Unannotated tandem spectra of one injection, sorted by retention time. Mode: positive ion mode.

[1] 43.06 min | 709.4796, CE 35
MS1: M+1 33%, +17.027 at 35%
597.498 100
611.474 7
691.407 4

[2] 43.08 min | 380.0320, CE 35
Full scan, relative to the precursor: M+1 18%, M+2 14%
311.948 100

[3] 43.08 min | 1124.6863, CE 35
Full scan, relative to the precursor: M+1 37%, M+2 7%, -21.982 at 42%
995.662 7
1065.665 42
1066.662 100
1105.657 9
1106.679 25

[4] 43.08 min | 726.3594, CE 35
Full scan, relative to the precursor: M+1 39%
326.235 9
345.276 4
441.135 8
443.105 6
451.737 5
470.445 16
488.152 13
585.151 9
592.832 10
595.508 5
596.558 32
597.389 6
610.391 16
613.493 100
614.652 26
627.431 89
628.679 37
631.201 37
641.523 11
667.061 8
667.674 4
707.735 34
708.612 23

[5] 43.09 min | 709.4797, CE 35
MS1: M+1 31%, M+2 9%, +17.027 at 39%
596.451 10
597.538 100
611.464 5
691.347 6

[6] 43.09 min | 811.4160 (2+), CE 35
666.136 17
680.090 62
680.990 13
722.718 18
723.512 4
727.763 5
736.334 57
737.155 100
788.210 22
789.016 5
793.212 6
794.052 9
801.681 8
994.479 5
1065.451 8
1066.474 5
1164.498 21
1165.571 14
1166.545 8
1221.566 8
1222.581 6

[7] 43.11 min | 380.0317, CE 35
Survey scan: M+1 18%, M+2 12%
311.896 100

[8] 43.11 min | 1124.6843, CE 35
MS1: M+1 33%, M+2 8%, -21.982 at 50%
994.605 8
995.671 5
1065.704 100
1066.648 87
1095.600 4
1105.700 22
1106.680 23

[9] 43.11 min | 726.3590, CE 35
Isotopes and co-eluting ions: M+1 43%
228.095 5
247.222 10
280.350 7
287.285 4
428.302 9
464.054 7
477.569 15
479.071 4
487.408 16
553.537 11
571.560 10
577.466 5
597.266 13
610.538 5
613.345 100
614.591 15
627.384 27
628.422 20
631.505 19
645.065 6
655.331 11
679.600 6
707.331 26
708.340 15
709.221 4

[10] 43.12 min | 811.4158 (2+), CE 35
665.938 7
666.658 7
680.106 46
680.980 10
722.690 14
736.617 100
737.471 20
788.177 17
789.055 6
793.271 6
794.138 6
1065.485 6
1066.557 5
1164.520 13
1165.548 11
1221.542 7
1222.575 5

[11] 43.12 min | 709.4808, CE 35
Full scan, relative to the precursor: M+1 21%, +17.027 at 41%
597.347 100
611.172 9
690.882 6

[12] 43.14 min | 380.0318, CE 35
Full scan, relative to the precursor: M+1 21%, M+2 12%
311.919 100

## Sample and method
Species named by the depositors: Brassica oleracea var. capitata
MS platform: LTQ-FT (Thermo Fisher Scientific)
Run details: cultivar: Kanroku; organism: Brassica oleracea var. capitata; tissue: leaf
Title: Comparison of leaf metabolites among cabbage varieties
